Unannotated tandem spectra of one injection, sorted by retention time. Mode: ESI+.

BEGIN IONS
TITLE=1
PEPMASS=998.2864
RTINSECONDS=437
998.287 999
371.101 221
355.069 206
429.092 157
445.119 149
963.249 103
503.106 73
341.019 70
281.052 61
519.136 32
266.998 21
297.084 21
223.064 16
415.038 14
862.641 13
359.024 12
981.596 10
299.066 10
762.602 9
184.076 9
221.086 8
725.155 8
END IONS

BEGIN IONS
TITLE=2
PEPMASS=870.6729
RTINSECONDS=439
812.612 999
870.665 164
184.074 111
END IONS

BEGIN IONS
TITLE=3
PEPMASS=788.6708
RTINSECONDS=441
184.074 999
786.089 224
125.001 107
185.071 82
524.369 76
184.963 71
185.170 60
184.852 51
86.098 45
605.546 38
504.344 33
184.866 32
END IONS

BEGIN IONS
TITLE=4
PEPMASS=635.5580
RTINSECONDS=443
600.504 999
618.516 769
338.279 448
337.274 380
312.262 239
311.257 236
364.293 199
363.290 152
340.294 125
339.288 111
336.263 93
335.262 63
290.256 47
289.250 40
271.243 39
261.223 37
END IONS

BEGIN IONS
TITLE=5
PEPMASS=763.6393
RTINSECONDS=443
184.074 999
185.077 281
761.155 69
125.000 42
END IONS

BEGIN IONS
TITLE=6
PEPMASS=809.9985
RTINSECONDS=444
789.616 999
788.611 984
184.073 645
790.623 288
668.565 199
751.524 110
627.533 73
185.076 56
END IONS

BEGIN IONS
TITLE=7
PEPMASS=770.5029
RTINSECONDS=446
629.546 999
341.304 216
631.194 77
631.388 54
332.296 52
631.575 46
630.604 45
630.980 42
627.536 39
271.242 35
END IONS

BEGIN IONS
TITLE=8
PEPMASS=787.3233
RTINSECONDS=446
184.074 999
185.076 111
629.546 60
END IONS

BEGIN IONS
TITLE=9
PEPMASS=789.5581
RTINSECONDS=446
184.073 999
185.076 365
787.086 199
125.000 93
184.963 65
525.373 48
86.098 40
184.851 37
524.370 33
END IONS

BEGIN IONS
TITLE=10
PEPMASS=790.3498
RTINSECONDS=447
184.074 999
185.077 377
186.078 140
788.086 71
125.000 51
END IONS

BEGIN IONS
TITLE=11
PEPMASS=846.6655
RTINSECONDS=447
788.614 999
846.666 146
184.073 130
705.577 43
END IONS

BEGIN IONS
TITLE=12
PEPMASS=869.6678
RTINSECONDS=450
629.549 999
770.567 984
809.516 280
869.675 245
811.667 222
341.307 70
811.597 70
766.469 58
184.071 45
END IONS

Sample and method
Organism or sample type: Homo sapiens
Strain: HepG2
Material: cultured liver cells
Method: positive mode QTOF
Data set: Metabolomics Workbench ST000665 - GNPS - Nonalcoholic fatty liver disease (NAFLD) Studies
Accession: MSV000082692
